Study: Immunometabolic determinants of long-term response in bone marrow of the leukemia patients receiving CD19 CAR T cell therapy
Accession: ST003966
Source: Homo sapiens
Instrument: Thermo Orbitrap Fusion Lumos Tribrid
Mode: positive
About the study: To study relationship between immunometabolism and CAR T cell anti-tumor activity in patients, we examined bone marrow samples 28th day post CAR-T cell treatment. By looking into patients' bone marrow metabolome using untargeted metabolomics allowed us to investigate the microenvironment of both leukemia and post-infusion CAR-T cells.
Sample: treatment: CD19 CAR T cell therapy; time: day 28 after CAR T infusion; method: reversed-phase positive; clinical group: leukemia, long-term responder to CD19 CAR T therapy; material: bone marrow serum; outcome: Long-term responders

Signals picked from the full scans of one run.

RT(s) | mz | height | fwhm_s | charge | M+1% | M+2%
359 | 142.5386 | 9.4e5 | 3 | - | - | -
359 | 288.0413 | 8.7e5 | 3 | - | - | -
359 | 278.0500 | 8.1e5 | 3 | - | - | -
360 | 376.1673 | 1.4e6 | 2 | - | - | -
360 | 158.1179 | 1.3e6 | 3 | - | - | -
360 | 378.2084 | 3.0e6 | 5 | 2 | 35 | -
360 | 127.0950 | 2.0e6 | 2 | - | - | -
360 | 472.7259 | 1.9e6 | 2 | - | - | -
360 | 472.4753 | 1.8e6 | 2 | 2 | 50 | -
360 | 138.9860 | 1.4e6 | 18 | - | - | -
360 | 629.9656 | 1.4e6 | 2 | 3 | 66 | -
360 | 126.1364 | 9.5e5 | 2 | - | - | -
361 | 828.0889 | 2.9e6 | 2 | - | - | -
361 | 709.9345 | 2.7e6 | 2 | - | - | -
361 | 709.7913 | 1.8e6 | 3 | - | - | -
361 | 181.0837 | 7.9e5 | 3 | - | - | -
361 | 261.1446 | 3.8e6 | 2 | 1 | 11 | -
361 | 710.0777 | 2.5e6 | 2 | - | - | -
361 | 710.2207 | 1.8e6 | 3 | - | - | -
361 | 827.9221 | 1.8e6 | 3 | 3 | 152 | -
361 | 828.4230 | 1.7e6 | 3 | - | - | -
361 | 467.1773 | 1.5e6 | 3 | 1 | 26 | -
361 | 114.0913 | 1.1e6 | 2 | - | - | -
361 | 710.3641 | 9.8e5 | 2 | - | - | -
363 | 126.1364 | 9.8e5 | 5 | - | - | -
364 | 149.9665 | 9.5e5 | 64 | - | - | -
364 | 143.0397 | 9.5e5 | 6 | - | - | -
365 | 140.9820 | 1.1e6 | 10 | - | - | -
367 | 130.0079 | 1.1e6 | 9 | - | - | -
368 | 283.1752 | 2.5e6 | 3 | 1 | 11 | -
368 | 300.2016 | 2.2e6 | 3 | 1 | 13 | -
368 | 207.1492 | 2.0e6 | 2 | - | - | -
368 | 305.1573 | 1.0e6 | 3 | - | - | -
369 | 247.1442 | 3.2e6 | 2 | 1 | 15 | -
369 | 188.0707 | 1.8e6 | 2 | 1 | 12 | -
369 | 125.9862 | 1.6e6 | 15 | - | - | -
369 | 128.9508 | 1.2e6 | 13 | - | - | -
369 | 141.9586 | 9.2e5 | 15 | - | - | -
369 | 270.0544 | 3.7e6 | 2 | 1 | 9 | -
369 | 295.1291 | 2.5e6 | 2 | 1 | 15 | -
369 | 520.7807 | 2.1e6 | 2 | 2 | 33 | -
369 | 520.5299 | 2.1e6 | 2 | 2 | 63 | -
369 | 693.7041 | 9.1e5 | 2 | 3 | 126 | -
370 | 300.1015 | 1.1e6 | 3 | - | - | -
371 | 128.9507 | 1.2e6 | 3 | - | - | -
371 | 246.1700 | 1.8e6 | 2 | 1 | 11 | -
371 | 126.1364 | 9.2e5 | 6 | - | - | -
371 | 294.8613 | 8.7e5 | 3 | 3 | 37 | -
372 | 300.1991 | 2.7e6 | 3 | 2 | 37 | -
372 | 584.1162 | 2.9e6 | 3 | - | - | -
372 | 584.3167 | 2.6e6 | 3 | - | - | -
372 | 583.9158 | 2.0e6 | 3 | - | - | -
372 | 584.5171 | 1.5e6 | 3 | - | - | -
372 | 599.3904 | 1.3e6 | 3 | 1 | 32 | -
372 | 729.8934 | 1.2e6 | 3 | 2 | 53 | -
372 | 730.1438 | 1.2e6 | 3 | - | - | -
372 | 143.0396 | 1.1e6 | 76 | - | - | -
372 | 894.1999 | 9.0e5 | 2 | - | - | -
372 | 584.7173 | 8.0e5 | 2 | - | - | -
373 | 715.3615 | 1.8e6 | 2 | - | - | -
373 | 715.5620 | 1.7e6 | 3 | - | - | -
373 | 715.7623 | 1.2e6 | 2 | - | - | -
373 | 126.1364 | 9.6e5 | 6 | - | - | -
373 | 715.1608 | 9.6e5 | 3 | - | - | -
373 | 893.9497 | 8.1e5 | 2 | 2 | 70 | -
374 | 614.3142 | 1.8e6 | 2 | 1 | 27 | -
374 | 552.5025 | 7.7e5 | 3 | - | - | -
374 | 113.9636 | 2.3e6 | 25 | - | - | -
374 | 128.9507 | 1.2e6 | 4 | - | - | -
374 | 253.1646 | 8.8e5 | 3 | 1 | 13 | -
375 | 162.9982 | 4.8e6 | 86 | 1 | 5 | 21
375 | 536.2716 | 1.4e6 | 2 | 1 | 36 | -
375 | 272.1857 | 1.1e6 | 3 | - | - | -
375 | 130.0079 | 1.1e6 | 46 | - | - | -
375 | 140.9820 | 1.0e6 | 14 | - | - | -
375 | 348.1354 | 1.0e6 | 3 | - | - | -
375 | 731.3703 | 9.9e5 | 3 | - | - | -
375 | 953.5136 | 4.1e6 | 2 | 3 | 158 | -
375 | 766.1567 | 1.5e6 | 2 | 2 | 130 | -
375 | 585.2978 | 8.6e5 | 2 | - | - | -
375 | 712.7418 | 8.3e5 | 2 | - | - | -
375 | 960.8406 | 8.0e5 | 2 | 3 | 132 | -
376 | 213.1598 | 1.9e6 | 2 | - | - | -
376 | 1172.9238 | 1.8e6 | 2 | - | - | -
376 | 1172.5895 | 1.8e6 | 2 | 1 | 39 | -
376 | 766.4078 | 1.7e6 | 3 | 2 | 59 | -
376 | 1173.2573 | 1.3e6 | 2 | - | - | -
376 | 318.1614 | 4.4e6 | 3 | 1 | 18 | -
376 | 327.2015 | 1.8e6 | 3 | 1 | 14 | -
376 | 349.1833 | 8.1e5 | 3 | - | - | -
376 | 384.1330 | 7.8e5 | 3 | - | - | -
377 | 344.2280 | 3.4e6 | 3 | 1 | 18 | -
377 | 651.0064 | 1.5e6 | 3 | 3 | 101 | -
378 | 539.2700 | 5.4e6 | 2 | 2 | 59 | -
379 | 508.8678 | 2.5e6 | 2 | - | - | -
379 | 125.9862 | 1.3e6 | 9 | - | - | -
379 | 508.6673 | 2.9e6 | 2 | - | - | -
379 | 508.4668 | 2.2e6 | 2 | - | - | -
379 | 614.7814 | 2.2e6 | 2 | 2 | 63 | -
379 | 634.7550 | 2.0e6 | 2 | 2 | 66 | -
379 | 423.5059 | 2.0e6 | 2 | 3 | 80 | -
379 | 635.5822 | 1.6e6 | 2 | - | - | -
379 | 415.5122 | 1.2e6 | 3 | 3 | 50 | -
379 | 128.9507 | 1.2e6 | 5 | - | - | -
379 | 635.3316 | 1.2e6 | 2 | 2 | 107 | -
379 | 509.0683 | 1.1e6 | 2 | - | - | -
379 | 420.5006 | 8.3e5 | 2 | 3 | 123 | -
379 | 622.7648 | 7.9e5 | 2 | 2 | 66 | -
379 | 952.4678 | 7.8e5 | 3 | 2 | 115 | -
379 | 358.2072 | 7.7e5 | 2 | - | - | -
380 | 762.1762 | 1.3e6 | 3 | - | - | -
380 | 762.3766 | 1.3e6 | 3 | - | - | -
380 | 736.6998 | 1.1e6 | 2 | 3 | 123 | -
380 | 762.5768 | 1.0e6 | 3 | - | - | -
380 | 952.7182 | 8.4e5 | 3 | - | - | -
380 | 538.2815 | 4.7e6 | 3 | - | - | -
380 | 537.8802 | 3.6e6 | 3 | - | - | -
380 | 500.2715 | 2.8e6 | 2 | 1 | 26 | -
380 | 672.3492 | 2.7e6 | 3 | 2 | 47 | -
380 | 672.6000 | 2.6e6 | 2 | - | - | -
380 | 1020.5092 | 1.3e6 | 2 | 1 | 69 | -
380 | 538.6825 | 1.1e6 | 3 | - | - | -
380 | 645.3311 | 8.3e5 | 3 | 1 | 36 | -
381 | 538.0809 | 5.4e6 | 2 | - | - | -
381 | 538.4821 | 2.6e6 | 2 | - | - | -
381 | 672.0986 | 1.8e6 | 2 | - | - | -
381 | 125.0595 | 8.2e5 | 2 | - | - | -
382 | 248.2220 | 1.7e6 | 2 | - | - | -
383 | 539.2697 | 3.2e6 | 2 | 2 | 72 | -
383 | 126.1364 | 1.1e6 | 11 | - | - | -
384 | 504.1971 | 2.0e6 | 2 | - | - | -
384 | 507.1936 | 1.8e6 | 3 | - | - | -
384 | 231.3526 | 1.6e6 | 3 | - | - | -
384 | 239.1040 | 1.5e6 | 3 | - | - | -
384 | 234.6854 | 8.8e5 | 4 | - | - | -
384 | 178.2910 | 2.9e6 | 4 | - | - | -
384 | 489.2231 | 2.8e6 | 4 | 3 | 62 | -
384 | 469.3537 | 2.4e6 | 3 | - | - | -
384 | 388.2539 | 2.1e6 | 4 | - | - | -
384 | 744.8218 | 1.3e6 | 4 | - | - | -
384 | 104.5243 | 1.0e6 | 4 | - | - | -
384 | 503.8620 | 1.0e6 | 4 | - | - | -
385 | 238.1883 | 1.8e6 | 2 | - | - | -
385 | 104.5254 | 1.6e6 | 3 | - | - | -
386 | 126.0910 | 2.4e6 | 2 | - | - | -
386 | 287.1005 | 1.3e6 | 2 | - | - | -
386 | 130.0497 | 1.2e6 | 2 | - | - | -
387 | 172.0968 | 5.2e6 | 2 | - | - | -
387 | 897.9547 | 9.6e5 | 2 | 2 | 92 | -
387 | 705.8764 | 3.1e6 | 3 | 2 | 60 | -
387 | 705.6259 | 2.3e6 | 3 | 2 | 135 | -
387 | 160.1332 | 1.7e6 | 2 | - | - | -
388 | 446.1370 | 2.8e6 | 2 | - | - | -
388 | 869.9324 | 2.2e6 | 2 | 2 | 78 | -
388 | 114.0913 | 1.1e6 | 5 | - | - | -
388 | 378.1460 | 9.8e5 | 4 | 1 | 21 | -
388 | 140.9820 | 7.9e5 | 4 | - | - | -
388 | 113.9637 | 2.4e6 | 14 | - | - | -
388 | 870.1829 | 2.1e6 | 2 | - | - | -
388 | 869.6812 | 1.2e6 | 2 | 1 | 74 | -
388 | 332.8718 | 9.2e5 | 2 | - | - | -
388 | 951.4038 | 7.7e5 | 2 | 1 | 51 | -
390 | 749.3822 | 3.9e6 | 2 | 1 | 35 | 10
390 | 680.3063 | 1.3e6 | 2 | 2 | 73 | -
390 | 126.1364 | 1.0e6 | 3 | - | - | -
390 | 765.3406 | 8.1e5 | 2 | - | - | -
390 | 239.1490 | 7.9e5 | 55 | - | - | -
390 | 539.5579 | 2.8e6 | 3 | 3 | 81 | -
390 | 839.7964 | 1.1e6 | 2 | 2 | 66 | -
390 | 138.9860 | 1.0e6 | 10 | - | - | -
390 | 552.2070 | 7.7e5 | 2 | 3 | 74 | -
391 | 819.8228 | 1.2e6 | 3 | 2 | 102 | -
391 | 432.2803 | 3.7e6 | 2 | 1 | 23 | -
392 | 215.1254 | 1.4e6 | 6 | 1 | 10 | -
392 | 267.1803 | 1.3e6 | 3 | 1 | 15 | -
392 | 289.1624 | 1.1e6 | 4 | - | - | -
392 | 358.2436 | 8.4e5 | 3 | 1 | 18 | -
392 | 202.2165 | 2.9e6 | 3 | 1 | 14 | -
392 | 837.3616 | 8.6e5 | 2 | - | - | -
393 | 988.7498 | 2.1e6 | 2 | - | - | -
393 | 988.4994 | 1.3e6 | 3 | 2 | 91 | -
393 | 712.1819 | 1.0e6 | 2 | - | - | -
393 | 120.0808 | 9.1e5 | 3 | 1 | 14 | -
394 | 430.0915 | 3.8e6 | 3 | 1 | 17 | -
394 | 254.0595 | 2.6e6 | 2 | - | - | -
394 | 712.0148 | 1.1e6 | 2 | - | - | -
394 | 200.2009 | 1.5e6 | 4 | 1 | 17 | -
394 | 539.0235 | 1.3e6 | 2 | 2 | 50 | -
394 | 539.2743 | 1.2e6 | 2 | - | - | -
394 | 651.2986 | 1.2e6 | 3 | 1 | 35 | -
394 | 718.6964 | 8.5e5 | 2 | - | - | -
395 | 843.2127 | 4.4e6 | 3 | - | - | -
395 | 759.8442 | 3.8e6 | 2 | 2 | 73 | -
395 | 842.4108 | 3.1e6 | 2 | 1 | 71 | -
395 | 1053.2624 | 2.3e6 | 2 | 2 | 64 | -
395 | 1053.0120 | 1.9e6 | 2 | 2 | 125 | -
395 | 627.3136 | 1.7e6 | 5 | 1 | 31 | -
395 | 125.9862 | 1.5e6 | 10 | - | - | -
395 | 602.4402 | 1.4e6 | 3 | - | - | -
395 | 602.5834 | 1.4e6 | 2 | - | - | -
395 | 602.2969 | 1.2e6 | 3 | - | - | -
395 | 1052.7610 | 1.0e6 | 2 | - | - | -
395 | 126.1364 | 9.2e5 | 3 | - | - | -
395 | 602.7260 | 9.0e5 | 2 | - | - | -
395 | 702.1777 | 3.5e6 | 2 | 1 | 52 | -
395 | 602.1537 | 1.4e6 | 2 | - | - | -
396 | 357.2146 | 9.8e5 | 2 | - | - | -
396 | 699.3662 | 8.5e5 | 2 | 3 | 120 | -
396 | 565.1909 | 7.9e5 | 2 | 2 | 40 | -
396 | 1091.4261 | 3.4e6 | 3 | 1 | 58 | 16
396 | 546.2173 | 9.1e5 | 4 | 2 | 46 | -
397 | 476.3063 | 3.8e6 | 2 | 1 | 26 | 7
397 | 183.1017 | 8.1e5 | 6 | - | - | -
398 | 128.9507 | 1.4e6 | 6 | - | - | -
398 | 123.0804 | 1.0e6 | 9 | - | - | -
398 | 217.1048 | 9.7e5 | 51 | - | - | -
398 | 141.9586 | 8.6e5 | 54 | - | - | -
398 | 334.0468 | 7.8e5 | 2 | - | - | -
399 | 811.5917 | 1.3e6 | 2 | - | - | -
399 | 676.4948 | 9.6e5 | 2 | 2 | 43 | -
399 | 811.3916 | 9.1e5 | 3 | - | - | -
399 | 402.2698 | 8.6e5 | 3 | 1 | 16 | -
399 | 169.0859 | 1.6e6 | 7 | 1 | 10 | -
400 | 328.2330 | 1.4e6 | 4 | 1 | 15 | -
400 | 311.2068 | 1.1e6 | 4 | 1 | 20 | -
401 | 120.0807 | 3.5e6 | 3 | 1 | 10 | -
401 | 333.1885 | 9.3e5 | 4 | 1 | 20 | -
401 | 218.2116 | 7.8e5 | 3 | - | - | -
402 | 597.7675 | 1.5e6 | 2 | 2 | 78 | -
402 | 126.1364 | 1.0e6 | 4 | - | - | -
402 | 1050.4728 | 4.5e6 | 2 | 1 | 54 | 14
402 | 520.3327 | 2.8e6 | 2 | 1 | 28 | -
402 | 245.1361 | 2.3e6 | 2 | - | - | -
402 | 223.1542 | 1.6e6 | 2 | - | - | -
402 | 992.0025 | 1.1e6 | 3 | 2 | 77 | -
402 | 835.0027 | 9.2e5 | 2 | - | - | -
403 | 283.0078 | 1.3e6 | 2 | - | - | -
403 | 285.0058 | 1.3e6 | 2 | - | - | -
403 | 128.9507 | 1.1e6 | 5 | - | - | -
404 | 113.9636 | 2.2e6 | 11 | - | - | -
404 | 822.8269 | 1.5e6 | 2 | - | - | -
404 | 822.6842 | 1.2e6 | 3 | - | - | -
404 | 822.9700 | 1.2e6 | 2 | - | - | -
404 | 959.6295 | 1.1e6 | 2 | - | - | -
404 | 823.1134 | 8.5e5 | 2 | - | - | -
404 | 822.5408 | 8.3e5 | 2 | - | - | -
405 | 352.1656 | 1.3e6 | 2 | - | - | -
405 | 655.2808 | 4.5e6 | 2 | 2 | 69 | -
405 | 864.4090 | 3.6e6 | 2 | 1 | 45 | -
405 | 1309.5522 | 1.1e6 | 2 | 1 | 72 | -
406 | 260.1857 | 1.1e6 | 2 | - | - | -
407 | 564.3589 | 2.4e6 | 3 | 1 | 25 | -
407 | 372.2591 | 1.8e6 | 5 | 1 | 20 | -
407 | 1196.5866 | 1.4e6 | 3 | 2 | 109 | -
407 | 270.1048 | 1.2e6 | 2 | - | - | -
407 | 798.0611 | 1.0e6 | 2 | 3 | 123 | -
407 | 430.2437 | 3.8e6 | 2 | 1 | 24 | -
407 | 714.5592 | 1.0e6 | 3 | 3 | 85 | -
407 | 952.8548 | 9.7e5 | 2 | - | - | -
408 | 952.5205 | 1.6e6 | 2 | - | - | -
408 | 779.6097 | 1.4e6 | 2 | - | - | -
408 | 779.5187 | 1.4e6 | 2 | - | - | -
408 | 857.3692 | 1.3e6 | 3 | - | - | -
408 | 779.4276 | 1.2e6 | 2 | - | - | -
408 | 952.4098 | 1.2e6 | 3 | - | - | -
408 | 857.2692 | 1.2e6 | 3 | - | - | -
408 | 857.4695 | 1.2e6 | 2 | - | - | -
408 | 779.7006 | 1.0e6 | 3 | - | - | -
408 | 714.7265 | 1.0e6 | 3 | - | - | -
408 | 1071.4590 | 1.0e6 | 3 | - | - | -
408 | 779.3360 | 1.0e6 | 3 | - | - | -
408 | 1071.5845 | 9.7e5 | 3 | - | - | -
408 | 714.6427 | 9.5e5 | 3 | 3 | 71 | -
408 | 1071.3332 | 8.7e5 | 3 | 2 | 82 | -
408 | 857.5700 | 8.6e5 | 3 | - | - | -
408 | 779.7921 | 8.5e5 | 2 | - | - | -
408 | 857.1690 | 8.2e5 | 2 | 2 | 133 | -
408 | 952.2981 | 8.0e5 | 2 | 3 | 214 | -
409 | 971.3732 | 2.7e6 | 2 | 1 | 49 | 12
409 | 486.1907 | 1.2e6 | 3 | 2 | 62 | -
409 | 952.7429 | 8.0e5 | 3 | - | - | -
409 | 125.9862 | 1.4e6 | 9 | - | - | -
410 | 742.3040 | 2.5e6 | 3 | 1 | 36 | -
411 | 125.9862 | 1.3e6 | 3 | - | - | -
411 | 281.1959 | 1.2e6 | 6 | 1 | 14 | -
411 | 303.1780 | 1.1e6 | 6 | 1 | 13 | -
411 | 164.0402 | 7.9e5 | 3 | - | - | -
411 | 608.3852 | 1.8e6 | 2 | 1 | 28 | -
411 | 284.2068 | 1.7e6 | 3 | - | - | -
413 | 416.2856 | 1.7e6 | 5 | 1 | 19 | -
413 | 381.1949 | 1.5e6 | 2 | 2 | 34 | -
414 | 857.3304 | 1.6e6 | 2 | 1 | 51 | -
414 | 429.1694 | 8.2e5 | 3 | - | - | -
414 | 125.9862 | 1.3e6 | 3 | - | - | -
414 | 128.9507 | 1.2e6 | 18 | - | - | -
415 | 126.1364 | 9.1e5 | 9 | - | - | -
415 | 652.4117 | 8.3e5 | 2 | - | - | -
417 | 342.2486 | 1.6e6 | 6 | 1 | 18 | -
417 | 325.2222 | 1.4e6 | 6 | 1 | 15 | -
417 | 347.2040 | 1.3e6 | 6 | 1 | 16 | -
417 | 125.9862 | 1.3e6 | 23 | - | - | -
418 | 460.3116 | 1.4e6 | 4 | 1 | 23 | -
418 | 139.0754 | 1.1e6 | 3 | 1 | 9 | -
418 | 237.1484 | 1.2e6 | 4 | 1 | 17 | -
418 | 154.9902 | 8.4e5 | 94 | - | - | -
421 | 113.9636 | 2.1e6 | 29 | - | - | -
421 | 301.1185 | 1.2e6 | 3 | - | - | -
421 | 319.1290 | 1.1e6 | 2 | - | - | -
421 | 123.0804 | 9.9e5 | 40 | - | - | -
422 | 1325.5258 | 3.7e6 | 2 | 1 | 62 | 28
422 | 239.0915 | 2.2e6 | 2 | - | - | -
422 | 682.2411 | 2.2e6 | 2 | 2 | 63 | -
422 | 689.7239 | 1.1e6 | 2 | 2 | 126 | -
422 | 200.1434 | 8.7e5 | 2 | - | - | -
422 | 694.2312 | 8.4e5 | 2 | 2 | 68 | -
423 | 386.2749 | 2.3e6 | 6 | 1 | 19 | -
423 | 793.4082 | 1.9e6 | 2 | 3 | 124 | -
423 | 504.3380 | 9.7e5 | 5 | 1 | 28 | -
424 | 167.0128 | 8.0e5 | 53 | - | - | -
425 | 169.9773 | 1.2e6 | 124 | - | - | -
425 | 128.9507 | 1.1e6 | 4 | - | - | -
425 | 796.7663 | 7.8e5 | 2 | 3 | 114 | -
425 | 206.0811 | 1.1e6 | 3 | - | - | -
426 | 705.2432 | 4.5e6 | 3 | 1 | 40 | 12
426 | 273.1674 | 1.8e6 | 6 | 1 | 12 | -
426 | 251.1853 | 9.9e5 | 4 | - | - | -
426 | 1396.5624 | 5.0e6 | 2 | 1 | 73 | 29
426 | 717.7597 | 4.3e6 | 2 | 2 | 80 | -
426 | 709.7756 | 4.0e6 | 2 | 2 | 72 | -
426 | 725.2424 | 2.8e6 | 2 | 2 | 117 | -
426 | 729.7497 | 1.7e6 | 2 | 2 | 75 | -
426 | 720.7438 | 9.4e5 | 3 | 2 | 77 | -
426 | 1413.5901 | 8.8e5 | 3 | 1 | 83 | 29
427 | 548.3641 | 8.0e5 | 4 | 1 | 23 | -
427 | 126.1364 | 9.9e5 | 27 | - | - | -
428 | 430.3011 | 2.8e6 | 5 | 1 | 21 | -
429 | 301.1185 | 1.7e6 | 5 | 1 | 19 | -
429 | 797.6202 | 1.6e6 | 2 | - | - | -
429 | 797.3696 | 1.6e6 | 2 | - | - | -
429 | 1026.6765 | 8.2e5 | 3 | - | - | -
429 | 797.8712 | 7.7e5 | 2 | - | - | -
429 | 645.5641 | 5.4e6 | 2 | 2 | 43 | -
429 | 645.3133 | 4.5e6 | 2 | 2 | 94 | -
429 | 860.0813 | 2.5e6 | 2 | 3 | 127 | -
430 | 218.2116 | 1.1e6 | 3 | - | - | -
431 | 302.1025 | 8.7e5 | 4 | - | - | -
432 | 769.7059 | 8.1e5 | 2 | 3 | 132 | -
433 | 474.3272 | 3.2e6 | 4 | 1 | 18 | -
433 | 646.7101 | 5.4e6 | 3 | 2 | 52 | -
433 | 650.7153 | 5.0e6 | 3 | 2 | 65 | -
433 | 646.2078 | 4.1e6 | 2 | - | - | -
433 | 1255.5204 | 3.1e6 | 2 | 1 | 66 | 24
433 | 1260.4758 | 3.0e6 | 2 | 1 | 66 | -
433 | 630.7371 | 2.2e6 | 3 | 2 | 76 | -
433 | 641.7334 | 1.3e6 | 3 | 2 | 53 | -
433 | 649.7157 | 1.1e6 | 2 | 2 | 91 | -
433 | 1073.4163 | 1.0e6 | 2 | - | - | -
434 | 339.2376 | 1.0e6 | 6 | - | - | -
434 | 148.0869 | 7.8e5 | 3 | - | - | -
435 | 156.0110 | 4.2e6 | 3 | - | - | -
435 | 190.0975 | 4.2e6 | 3 | - | - | -
435 | 160.0869 | 3.1e6 | 3 | - | - | -
435 | 108.0443 | 2.9e6 | 3 | - | - | -
435 | 292.0155 | 1.9e6 | 3 | - | - | -
435 | 147.0791 | 1.6e6 | 3 | - | - | -
435 | 361.9921 | 1.3e6 | 3 | - | - | -
435 | 747.3772 | 1.3e6 | 2 | - | - | -
435 | 174.0220 | 1.1e6 | 3 | - | - | -
435 | 188.0819 | 9.7e5 | 3 | - | - | -
435 | 133.0760 | 9.5e5 | 3 | - | - | -
435 | 370.9868 | 8.8e5 | 3 | - | - | -
435 | 187.5333 | 8.6e5 | 2 | - | - | -
435 | 196.5387 | 8.3e5 | 2 | - | - | -
435 | 146.0713 | 7.8e5 | 3 | - | - | -
436 | 356.2643 | 1.3e6 | 6 | 1 | 17 | -
436 | 274.1650 | 1.1e6 | 3 | - | - | -
436 | 361.2197 | 1.1e6 | 6 | - | - | -
436 | 144.1747 | 9.8e5 | 2 | - | - | -
436 | 111.0202 | 9.2e5 | 54 | - | - | -
436 | 234.2064 | 8.5e5 | 2 | - | - | -
436 | 178.2888 | 1.9e6 | 2 | - | - | -
436 | 518.3535 | 1.9e6 | 5 | 1 | 28 | -
438 | 589.3021 | 1.5e6 | 2 | - | - | -
438 | 400.2906 | 1.4e6 | 8 | 1 | 22 | -
439 | 224.0632 | 2.3e6 | 3 | - | - | -
439 | 562.3795 | 8.8e5 | 6 | 1 | 34 | -
440 | 312.2172 | 1.1e6 | 3 | - | - | -
440 | 1212.0690 | 7.9e5 | 3 | - | - | -
442 | 310.2016 | 1.4e6 | 2 | - | - | -
443 | 185.1149 | 4.3e6 | 3 | - | - | -
443 | 404.0028 | 1.3e6 | 2 | - | - | -
443 | 107.0702 | 1.1e6 | 3 | - | - | -
444 | 444.3169 | 2.4e6 | 6 | 1 | 30 | -
445 | 176.0707 | 1.5e6 | 2 | - | - | -
445 | 130.0651 | 1.5e6 | 2 | - | - | -
446 | 333.1447 | 2.6e6 | 2 | - | - | -
447 | 488.3431 | 2.8e6 | 6 | - | - | -
447 | 756.3055 | 4.8e6 | 3 | 3 | 74 | -
447 | 1134.2403 | 4.7e6 | 3 | - | - | -
447 | 794.0209 | 3.4e6 | 3 | 2 | 95 | -
